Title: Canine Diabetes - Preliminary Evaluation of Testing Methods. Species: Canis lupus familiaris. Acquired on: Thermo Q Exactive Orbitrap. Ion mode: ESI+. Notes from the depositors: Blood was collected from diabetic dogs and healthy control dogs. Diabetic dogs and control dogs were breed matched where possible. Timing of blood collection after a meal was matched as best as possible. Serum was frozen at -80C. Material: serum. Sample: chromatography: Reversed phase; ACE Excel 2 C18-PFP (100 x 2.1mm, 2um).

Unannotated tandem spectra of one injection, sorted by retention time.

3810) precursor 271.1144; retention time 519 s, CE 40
strong (>30%): 80.0088 80.0996 84.9598 89.1149 197.0782 271.1135

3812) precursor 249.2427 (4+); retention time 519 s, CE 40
strong (>30%): 73.2282 84.9594 126.0214 140.1431 217.7575 369.3275 447.0950 464.4165 789.7391
medium (5-30%): 100.5297 218.9799 293.4745 575.8362

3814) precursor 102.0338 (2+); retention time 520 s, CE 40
strong (>30%): 56.9651 67.5100 76.5151 88.0232
medium (5-30%): 58.5049 60.0448 79.0180 85.5207
weak (<5%): 61.0400 97.0286

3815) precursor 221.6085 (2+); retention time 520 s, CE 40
strong (>30%): 52.9594 82.6031 85.6781 92.0827 117.2880 210.1012 441.7799

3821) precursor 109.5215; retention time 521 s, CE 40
strong (>30%): 87.0040
medium (5-30%): 72.9370 96.0095
weak (<5%): 77.9986 86.0065 90.9476

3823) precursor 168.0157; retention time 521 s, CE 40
strong (>30%): 111.0203
medium (5-30%): 84.9597
weak (<5%): 56.9651 64.9788 102.9701 112.0238 139.0514

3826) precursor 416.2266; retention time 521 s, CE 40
strong (>30%): 55.6323 93.3771 130.9371 145.0492 153.3517 202.1088

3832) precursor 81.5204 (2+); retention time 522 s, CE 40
strong (>30%): 56.9651 67.5100 76.5151
medium (5-30%): 55.6640 74.4300 93.7125 94.5841 145.9754 146.0190 149.7929 162.2144

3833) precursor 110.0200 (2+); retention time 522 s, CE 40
strong (>30%): 87.0040
medium (5-30%): 96.0092 98.5120 113.9634 131.9739
weak (<5%): 72.9369 76.5151 77.9985 85.5204 86.0064 86.5057 87.5057 90.9476 96.5104 97.0095

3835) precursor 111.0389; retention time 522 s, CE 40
strong (>30%): 87.0040
medium (5-30%): 56.9651 72.9372 77.0129 88.0232 96.0094 97.0095
weak (<5%): 68.9933 79.9857 88.0040 90.9477 97.1125 108.9581

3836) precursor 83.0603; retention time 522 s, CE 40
strong (>30%): 83.0603
medium (5-30%): 56.0497

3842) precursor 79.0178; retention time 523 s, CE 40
strong (>30%): 56.9651 60.0448 67.5100 76.5150
medium (5-30%): 52.3989 53.2920 59.4245 61.0397

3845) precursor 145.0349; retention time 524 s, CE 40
strong (>30%): 121.9661 122.0191
medium (5-30%): 62.9292 78.9971 84.9595 97.0077 99.0029
weak (<5%): 56.9650 60.9578 60.9868 90.0195 102.9704

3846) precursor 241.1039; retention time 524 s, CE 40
strong (>30%): 241.1050
medium (5-30%): 62.0378 138.0327 235.7447

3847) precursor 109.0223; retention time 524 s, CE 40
strong (>30%): 87.0040
medium (5-30%): 86.0062 96.0092
weak (<5%): 72.9370 77.9985 90.9477 95.0117

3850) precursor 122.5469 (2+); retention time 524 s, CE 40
strong (>30%): 56.9650 67.5100 76.5150 79.0179 88.0231
medium (5-30%): 58.5048 70.0126 85.5204 97.0285
weak (<5%): 79.5197 88.5249 90.5258 99.5309

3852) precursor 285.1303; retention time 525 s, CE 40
strong (>30%): 58.0655 77.5139 90.8835 108.5186 112.5395 128.0522 131.6575

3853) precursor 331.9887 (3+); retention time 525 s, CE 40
strong (>30%): 69.1069 86.0355 137.8813 140.1433 247.8063 297.6804 740.8952 741.7675 800.0504 938.5519 955.9547

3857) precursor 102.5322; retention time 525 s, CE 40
strong (>30%): 56.9651 88.0231
medium (5-30%): 79.0179
weak (<5%): 60.0447 61.0399 97.0286

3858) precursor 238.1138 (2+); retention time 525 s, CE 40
strong (>30%): 52.9103 55.5015 126.1970 150.1218 185.2997 218.8290 238.1152

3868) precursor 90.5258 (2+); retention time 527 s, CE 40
strong (>30%): 56.9651 67.5099 76.5151
medium (5-30%): 58.5049 85.5203 88.0231
weak (<5%): 51.3248 66.4071 125.6991 131.7032 146.8579

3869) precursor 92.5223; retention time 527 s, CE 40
strong (>30%): 51.9219 55.9041 60.9578 60.9692 87.0351

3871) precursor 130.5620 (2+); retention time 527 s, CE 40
strong (>30%): 87.0040 97.0096
medium (5-30%): 56.9651 76.5151 85.5204 87.5059 88.0043 88.0231 96.0095 97.0285 98.5122 99.5121 113.9635 115.9638 133.9749
weak (<5%): 77.9986 86.5059 106.0145

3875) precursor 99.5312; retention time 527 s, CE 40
strong (>30%): 56.9651
medium (5-30%): 79.0177 87.0043 88.0235

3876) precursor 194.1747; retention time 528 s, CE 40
strong (>30%): 58.0655 135.0443
medium (5-30%): 75.0217 76.0156 100.8952 112.0137 133.9745 147.1044

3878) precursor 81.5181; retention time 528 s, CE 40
strong (>30%): 56.9651 67.5101 76.5151
medium (5-30%): 53.1598 58.5180 58.6283 67.8917 74.8508

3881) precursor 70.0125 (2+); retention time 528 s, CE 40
strong (>30%): 62.7157 73.3829 112.5131 118.5633

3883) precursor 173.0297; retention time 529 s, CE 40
strong (>30%): 99.0034 122.0191 148.9765 150.0141
medium (5-30%): 71.9295 72.9372 89.9399 90.9032 97.0077 107.9504 125.9603 146.0599 149.9405
weak (<5%): 62.9770 78.9970 130.9667

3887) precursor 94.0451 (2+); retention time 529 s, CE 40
strong (>30%): 71.0291 80.0343
medium (5-30%): 59.5213 68.5265 71.5297 72.0280 82.5370
weak (<5%): 50.5161 60.0218 62.0239 80.5352 81.0332 100.0242 118.0347

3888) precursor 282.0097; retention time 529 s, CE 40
strong (>30%): 146.0597 197.0485
medium (5-30%): 56.9651 69.8935 128.0490 163.9715 179.0375 194.1540 202.9444 240.1162 277.0036

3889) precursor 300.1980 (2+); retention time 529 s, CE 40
strong (>30%): 81.0700 102.0912 123.1170 202.1076
medium (5-30%): 50.7983 59.8508 62.0602 82.6731 92.0761 128.0398 137.7165 179.0368 191.9219 193.1392 220.0058 225.7662 323.4516 384.6026

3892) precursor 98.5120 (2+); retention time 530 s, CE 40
strong (>30%): 56.9651 57.0451 87.0040 96.0092 113.9634 131.9741
medium (5-30%): 53.8275 67.5098 72.0443 72.9375 76.5154 80.3801 84.7305 85.5204 88.0231 90.9474 91.0696 174.6442

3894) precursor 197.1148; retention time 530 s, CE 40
strong (>30%): 53.9393 56.9649 72.9372 74.9310 75.0922 144.9659

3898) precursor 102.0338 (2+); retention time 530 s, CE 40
strong (>30%): 56.9651 67.5100 76.5151 88.0232
medium (5-30%): 58.5049 60.0446 61.0398 79.0178 85.5204
weak (<5%): 59.0606 97.0286

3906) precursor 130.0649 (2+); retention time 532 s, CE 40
strong (>30%): 87.0040
medium (5-30%): 86.0066 96.0095 98.5121 113.9635 130.0651 131.9741
weak (<5%): 66.4910 72.9372 77.9989 86.5058 87.5054

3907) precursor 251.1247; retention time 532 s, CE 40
strong (>30%): 193.0834 251.1234
medium (5-30%): 101.9138 140.9706 145.8961

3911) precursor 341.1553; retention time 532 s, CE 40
strong (>30%): 341.1549
medium (5-30%): 52.9228 82.0824 209.0795 259.9649 263.1710

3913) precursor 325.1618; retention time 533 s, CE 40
strong (>30%): 117.0570 126.1005
medium (5-30%): 117.0083 168.0465 210.7962 302.7471 315.8157

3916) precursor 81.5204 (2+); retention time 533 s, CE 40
strong (>30%): 56.9651 76.5151
medium (5-30%): 51.9284 67.5102 67.5240 83.4443 88.0229 102.0136 152.4338

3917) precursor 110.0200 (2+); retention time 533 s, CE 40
strong (>30%): 87.0040 113.9635
medium (5-30%): 86.5057 96.0094 98.5122 131.9740
weak (<5%): 56.9650 72.9372 76.5153 77.9986 85.5204 86.0064 87.5056 88.0044 90.9477 97.0096

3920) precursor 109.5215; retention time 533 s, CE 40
strong (>30%): 87.0040
medium (5-30%): 72.9371 77.9985 86.0063 96.0094
weak (<5%): 90.9476

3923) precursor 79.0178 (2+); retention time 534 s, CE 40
strong (>30%): 56.9651 60.0447 76.5151
medium (5-30%): 53.9327 60.6377 61.0400 67.5097 105.7217 145.4701

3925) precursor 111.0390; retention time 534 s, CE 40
strong (>30%): 87.0040
medium (5-30%): 56.9652 72.9373 88.0043 96.0095 97.0093
weak (<5%): 77.0129 79.0180 88.0231 90.9481 98.0076

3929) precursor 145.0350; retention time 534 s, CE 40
strong (>30%): 121.9660 122.0195
medium (5-30%): 62.9294 78.9970 84.9597 97.0077
weak (<5%): 56.9651 60.9869 90.0198 102.9705

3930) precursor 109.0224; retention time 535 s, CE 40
strong (>30%): 87.0040
medium (5-30%): 86.0065 96.0095
weak (<5%): 72.9370 77.9985 90.9477 95.0117

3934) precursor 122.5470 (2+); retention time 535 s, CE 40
strong (>30%): 56.9650 67.5099 76.5152 79.0179 88.0231
medium (5-30%): 58.5048 70.0126 97.0285
weak (<5%): 79.5197 85.5206 88.5250 90.5258 99.5309

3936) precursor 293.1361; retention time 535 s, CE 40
strong (>30%): 92.0827 149.0967 189.0459 273.1437 293.1363

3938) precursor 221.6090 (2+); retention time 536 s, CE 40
strong (>30%): 55.0327 56.9652 63.7206 70.3685 87.8808 199.9998 201.0972 210.6051 225.3816 378.1487

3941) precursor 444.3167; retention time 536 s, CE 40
strong (>30%): 50.3885 63.2399 89.0599 132.3288 189.2348 196.4949 291.1396

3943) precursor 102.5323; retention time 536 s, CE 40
strong (>30%): 56.9651
medium (5-30%): 61.0397 79.0179 88.0231
weak (<5%): 60.0447 97.0286

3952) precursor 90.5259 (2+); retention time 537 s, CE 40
strong (>30%): 56.9651 67.5101 76.5151
medium (5-30%): 58.5049 60.6860 68.0062 69.1115 79.0181 111.9468 125.3071 138.8503 150.2168 170.6064
weak (<5%): 98.1981

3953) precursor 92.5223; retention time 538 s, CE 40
strong (>30%): 51.4132 56.4950 58.7734 60.9581 78.5115

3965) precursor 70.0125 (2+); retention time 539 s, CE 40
strong (>30%): 65.3561 68.3980 77.6185 103.4493 104.3817 108.1805 119.6085 134.7908 136.9347 137.5011

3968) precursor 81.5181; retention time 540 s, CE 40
strong (>30%): 56.9651
weak (<5%): 52.8946 54.0341

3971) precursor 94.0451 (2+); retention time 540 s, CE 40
strong (>30%): 71.0291 80.0344
medium (5-30%): 59.5213 68.5266 71.5297 72.0279 80.5352 82.5371
weak (<5%): 50.5161 62.0241 81.0332 100.0242 118.0352

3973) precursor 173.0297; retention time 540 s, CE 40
strong (>30%): 99.0032 122.0192 125.9606 148.9765 150.0142
medium (5-30%): 71.9294 89.9399 90.9030 97.0077 107.9504 130.9673 132.0040 149.9405
weak (<5%): 56.9647 72.9372 90.9480 108.9138 146.0600

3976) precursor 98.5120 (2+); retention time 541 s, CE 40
strong (>30%): 56.9652 57.0451 87.0039 113.9631 131.9742
medium (5-30%): 56.0499 58.0292 67.5102 68.5919 71.0490 72.0443 72.9374 76.5153 90.9477 96.0096 128.9184 136.7595 181.8142

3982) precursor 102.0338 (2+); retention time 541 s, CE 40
strong (>30%): 56.9651 67.5100 76.5151 79.0177 88.0231
medium (5-30%): 58.5049 60.0446 61.0398 85.5204
weak (<5%): 59.0608 97.0283

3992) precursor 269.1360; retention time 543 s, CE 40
strong (>30%): 54.6127 55.1125 59.7885 87.4044 96.1341 98.4745 213.9285 269.1343

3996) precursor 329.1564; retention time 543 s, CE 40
strong (>30%): 329.1567
medium (5-30%): 59.9287 123.0420 129.8887 137.0320 137.0572 214.0336 296.2089
